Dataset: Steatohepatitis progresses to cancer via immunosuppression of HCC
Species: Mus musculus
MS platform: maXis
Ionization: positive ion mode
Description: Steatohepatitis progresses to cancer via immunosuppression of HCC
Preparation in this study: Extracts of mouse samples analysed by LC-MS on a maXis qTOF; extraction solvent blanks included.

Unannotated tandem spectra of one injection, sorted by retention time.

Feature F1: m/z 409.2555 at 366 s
409.259 : 100
407.276 : 9
407.250 : 7
407.207 : 5
390.266 : 5
389.255 : 13
386.214 : 5
374.284 : 6
373.275 : 8
373.237 : 6
372.269 : 6
357.273 : 5
356.273 : 9
355.737 : 6
355.264 : 13
354.250 : 12
353.245 : 6
313.226 : 9
293.250 : 5
271.226 : 26
221.161 : 5
211.144 : 5
187.154 : 5
175.145 : 5
145.100 : 4
145.059 : 7
121.067 : 5
116.061 : 5

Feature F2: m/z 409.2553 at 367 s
409.259 : 100
407.285 : 5
407.241 : 7
406.895 : 4
391.284 : 6
391.265 : 4
371.295 : 4
355.271 : 6
355.252 : 5
353.252 : 6
346.139 : 4
343.236 : 4
339.227 : 4
324.957 : 4
315.277 : 4
313.220 : 4
307.225 : 4
271.225 : 7
269.133 : 4
257.153 : 4
239.162 : 5
218.167 : 4
167.114 : 5
159.122 : 5
147.120 : 4
121.104 : 6
112.077 : 4
99.080 : 5

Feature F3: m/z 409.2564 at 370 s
409.258 : 100
407.247 : 11
392.326 : 9
389.289 : 8
373.275 : 12
361.326 : 6
358.287 : 12
357.281 : 57
355.265 : 13
313.227 : 7
285.238 : 6
275.201 : 9
271.214 : 7
247.087 : 7
243.210 : 8
216.182 : 7
181.088 : 8
167.075 : 6
165.097 : 7
161.138 : 10
155.009 : 7
149.135 : 6
135.114 : 6
133.107 : 9
132.117 : 7
124.026 : 7
112.077 : 7
88.042 : 7

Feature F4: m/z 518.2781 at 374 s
516.357 : 14
515.362 : 18
515.305 : 12
513.316 : 10
498.299 : 9
496.273 : 32
495.265 : 100
495.188 : 16
467.272 : 38
450.268 : 21
449.260 : 48
432.251 : 12
431.246 : 60
413.239 : 43
396.233 : 13
395.225 : 22
391.301 : 9
355.267 : 11
355.236 : 9
351.281 : 12
337.253 : 11
286.220 : 9
286.185 : 10
269.162 : 11
203.051 : 10
165.125 : 12
132.102 : 10
120.080 : 9

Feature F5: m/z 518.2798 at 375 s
518.275 : 12
516.310 : 13
515.338 : 15
496.270 : 36
495.263 : 100
493.245 : 11
491.276 : 14
468.275 : 20
467.317 : 12
467.267 : 26
465.253 : 21
450.260 : 14
449.260 : 46
431.252 : 91
426.275 : 14
413.239 : 53
413.145 : 12
411.243 : 12
411.204 : 14
396.233 : 11
395.234 : 37
383.281 : 10
375.256 : 11
331.227 : 11
165.080 : 11
147.117 : 10
132.099 : 18
95.048 : 11

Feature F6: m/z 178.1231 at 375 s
178.124 : 100
149.012 : 14
119.052 : 14
116.991 : 15

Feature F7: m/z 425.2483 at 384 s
425.251 : 100
423.294 : 16
423.232 : 18
410.291 : 9
409.272 : 10
407.283 : 9
406.236 : 9
405.282 : 8
390.275 : 7
389.268 : 8
373.271 : 10
371.227 : 7
345.251 : 8
338.238 : 7
338.169 : 20
337.160 : 11
329.246 : 13
295.221 : 9
286.246 : 9
285.245 : 25
247.158 : 11
222.094 : 8
169.048 : 7
156.036 : 10
148.061 : 14
133.106 : 7
99.082 : 9
95.084 : 9

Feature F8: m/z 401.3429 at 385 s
401.343 : 100
399.224 : 16
385.749 : 21
384.317 : 14
383.332 : 19
381.282 : 14
367.253 : 19
365.138 : 15
341.667 : 13
293.212 : 14
292.689 : 18
273.216 : 28
265.202 : 13
255.206 : 20
223.172 : 20
215.177 : 23
213.172 : 18
194.099 : 15
193.107 : 13
189.169 : 24
187.149 : 18
171.115 : 19
155.086 : 24
135.087 : 15
127.110 : 24
119.081 : 15
107.083 : 14
97.100 : 17

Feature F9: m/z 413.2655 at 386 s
413.271 : 100
411.309 : 10
411.256 : 56
411.223 : 19
398.312 : 15
397.316 : 14
397.248 : 9
394.202 : 12
387.320 : 7
386.247 : 8
383.189 : 7
377.266 : 13
375.280 : 7
371.292 : 7
368.317 : 7
347.671 : 7
347.231 : 8
333.271 : 9
223.161 : 9
190.114 : 7
176.124 : 7
170.106 : 8
157.099 : 7
149.137 : 10
137.060 : 9
125.134 : 7
119.085 : 54
114.102 : 7

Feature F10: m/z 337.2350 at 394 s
337.234 : 100
335.219 : 65
335.191 : 14
331.679 : 13
329.222 : 10
319.233 : 25
318.166 : 11
317.209 : 19
312.709 : 13
303.226 : 10
275.200 : 13
247.117 : 11
242.181 : 9
240.073 : 15
236.120 : 15
232.860 : 13
225.163 : 10
223.172 : 17
221.117 : 10
219.070 : 9
197.132 : 12
193.123 : 12
192.107 : 12
185.102 : 12
162.042 : 11
135.120 : 11
131.089 : 15
124.111 : 9

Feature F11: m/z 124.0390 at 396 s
124.039 : 100
80.048 : 2

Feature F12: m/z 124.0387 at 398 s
124.038 : 100
80.046 : 5

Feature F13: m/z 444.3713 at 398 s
444.372 : 100
442.312 : 14
442.270 : 4
441.315 : 8
438.324 : 5
427.339 : 5
425.297 : 11
411.282 : 5
407.295 : 4
407.227 : 5
386.277 : 5
367.285 : 7
366.246 : 5
327.258 : 4
309.142 : 7
279.237 : 6
233.102 : 8
230.125 : 6
229.132 : 5
213.170 : 4
195.175 : 5
179.105 : 7
170.161 : 5
169.126 : 6
162.111 : 7
155.107 : 6
85.028 : 13
81.070 : 4

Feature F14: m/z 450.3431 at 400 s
450.340 : 100
448.256 : 53
433.320 : 15
432.339 : 36
432.300 : 20
431.294 : 18
431.253 : 13
417.322 : 15
415.323 : 82
415.277 : 12
414.313 : 21
405.207 : 14
398.310 : 11
396.314 : 22
395.231 : 15
342.254 : 11
311.269 : 14
305.245 : 12
279.215 : 15
207.120 : 14
176.093 : 23
171.124 : 15
151.150 : 11
133.099 : 25
129.071 : 12
126.024 : 12
121.100 : 11
95.087 : 17

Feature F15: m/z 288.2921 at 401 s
288.293 : 100
279.215 : 5
272.282 : 4
272.226 : 4
272.194 : 6
271.083 : 4
270.282 : 66
268.161 : 5
263.097 : 4
258.173 : 9
255.161 : 8
253.112 : 4
245.149 : 11
243.142 : 6
241.273 : 4
240.270 : 10
238.107 : 5
234.180 : 5
227.953 : 10
227.059 : 5
189.128 : 4
189.078 : 4
184.166 : 5
160.081 : 4
147.116 : 8
142.076 : 5
123.120 : 9
109.096 : 6

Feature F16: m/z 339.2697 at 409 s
339.270 : 100
322.268 : 18
322.203 : 4
321.260 : 50
297.862 : 5
279.209 : 7
257.194 : 6
251.181 : 6
241.194 : 7
239.187 : 6
237.160 : 5
229.196 : 5
228.196 : 4
227.190 : 6
225.167 : 8
215.182 : 5
213.175 : 5
201.159 : 4
188.023 : 4
187.156 : 5
177.167 : 4
143.083 : 7
135.119 : 5
135.079 : 5
122.978 : 4
121.099 : 5
119.086 : 9
80.058 : 6

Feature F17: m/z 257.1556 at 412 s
257.156 : 13
255.153 : 14
251.099 : 9
246.148 : 100
245.821 : 5
243.145 : 15
242.138 : 8
237.145 : 50
237.093 : 5
234.138 : 96
234.096 : 7
233.131 : 24
226.136 : 8
225.135 : 94
207.123 : 9
200.108 : 7
197.101 : 16
191.106 : 7
184.092 : 19
178.096 : 5
170.079 : 13
161.131 : 6
149.131 : 6
147.117 : 6
145.050 : 6
109.104 : 6
93.067 : 7
75.082 : 6

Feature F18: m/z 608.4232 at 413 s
608.431 : 100
606.349 : 8
605.462 : 11
605.363 : 8
588.437 : 9
476.273 : 9
449.259 : 39
448.260 : 8
447.246 : 21
433.254 : 8
431.251 : 26
429.228 : 13
413.236 : 26
411.779 : 11
395.229 : 12
384.234 : 9
358.282 : 24
357.280 : 76
357.203 : 9
339.269 : 8
314.188 : 10
277.215 : 7
258.143 : 9
247.171 : 14
159.116 : 8
153.119 : 8
151.113 : 11
86.093 : 12

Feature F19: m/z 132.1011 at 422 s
132.100 : 100
87.097 : 13
86.095 : 71

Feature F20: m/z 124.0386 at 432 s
124.039 : 100
111.044 : 6
79.021 : 8

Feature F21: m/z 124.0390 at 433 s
124.039 : 100
80.041 : 6

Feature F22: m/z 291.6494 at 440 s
283.703 : 29
275.712 : 29
274.147 : 22
273.158 : 26
271.138 : 22
270.728 : 22
267.907 : 25
254.836 : 27
247.204 : 21
240.099 : 48
236.164 : 24
216.980 : 28
192.960 : 36
190.964 : 24
184.074 : 100
166.088 : 21
150.036 : 25
139.033 : 25
137.097 : 23
136.929 : 22
124.997 : 50
118.076 : 27
115.051 : 30
109.101 : 30
104.101 : 27
87.099 : 23
86.093 : 22
84.077 : 26

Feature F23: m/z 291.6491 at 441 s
283.142 : 38
275.201 : 25
273.187 : 24
261.121 : 44
255.140 : 36
255.001 : 23
254.133 : 23
253.106 : 25
227.108 : 26
223.135 : 25
216.973 : 40
211.149 : 27
198.972 : 34
193.156 : 35
184.072 : 100
177.058 : 34
170.071 : 25
162.949 : 37
143.084 : 25
136.932 : 26
135.115 : 30
130.062 : 29
125.000 : 64
122.967 : 49
112.992 : 23
86.090 : 47
85.063 : 39
79.055 : 26

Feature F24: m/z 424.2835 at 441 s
424.285 : 100
422.323 : 6
406.267 : 7
381.242 : 3
371.299 : 3
350.249 : 8
299.256 : 3
270.279 : 9
253.273 : 6
252.271 : 53
249.182 : 4
165.088 : 3
155.010 : 2
142.024 : 3

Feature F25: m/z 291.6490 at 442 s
287.149 : 41
279.116 : 41
276.197 : 41
260.150 : 52
255.132 : 69
193.118 : 57
185.929 : 57
184.077 : 100
175.114 : 50
171.093 : 47
162.946 : 79
161.085 : 55
158.037 : 45
154.938 : 45
151.034 : 41
146.996 : 40
142.081 : 45
141.088 : 95
133.104 : 59
130.998 : 40
130.066 : 41
123.115 : 45
118.918 : 45
112.986 : 43
104.104 : 60
95.087 : 52
86.096 : 52
83.082 : 59

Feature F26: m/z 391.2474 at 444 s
391.248 : 100
389.230 : 6
384.450 : 4
372.300 : 8
371.303 : 10
356.305 : 4
353.288 : 4
347.107 : 3
337.277 : 5
335.931 : 3
290.219 : 4
278.188 : 3
277.210 : 4
257.077 : 4
243.215 : 3
243.182 : 4
211.129 : 5
210.971 : 3
199.123 : 4
187.009 : 3
172.119 : 3
166.137 : 4
159.119 : 6
150.980 : 3
149.136 : 5
134.102 : 4
121.102 : 5
99.080 : 4

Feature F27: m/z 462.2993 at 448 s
462.301 : 100
460.321 : 3
460.199 : 3
459.315 : 3
445.321 : 3
443.327 : 5
442.328 : 5
427.325 : 4
425.301 : 4
388.270 : 4
376.675 : 4
339.235 : 3
308.294 : 14
299.255 : 4
291.287 : 11
290.284 : 26
247.238 : 4
197.134 : 4
161.129 : 3
155.011 : 5
138.058 : 3
137.047 : 7
135.118 : 7
123.078 : 4
121.101 : 3
98.983 : 4
85.063 : 3
75.982 : 3

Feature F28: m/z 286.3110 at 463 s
286.312 : 67
278.292 : 5
275.147 : 5
269.308 : 19
269.150 : 5
268.302 : 100
267.151 : 4
255.125 : 6
242.136 : 4
218.115 : 6
215.944 : 4
205.079 : 6
156.013 : 7
151.139 : 4
97.100 : 4
87.043 : 5

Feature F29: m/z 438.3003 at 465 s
438.300 : 100
420.291 : 6
395.256 : 3
364.263 : 5
285.300 : 2
284.297 : 12
267.289 : 9
266.286 : 49
198.052 : 2
155.011 : 5
142.027 : 2

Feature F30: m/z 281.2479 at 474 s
281.247 : 43
271.122 : 29
269.139 : 34
268.161 : 43
263.237 : 100
263.121 : 29
259.134 : 42
245.221 : 49
233.090 : 29
228.979 : 34
217.987 : 44
184.075 : 87
180.959 : 41
172.952 : 37
167.140 : 39
161.133 : 33
151.117 : 42
147.115 : 47
136.932 : 80
115.073 : 40
111.116 : 56
106.061 : 39
97.101 : 40
95.083 : 49
93.069 : 53
86.096 : 49
83.078 : 28
81.054 : 32
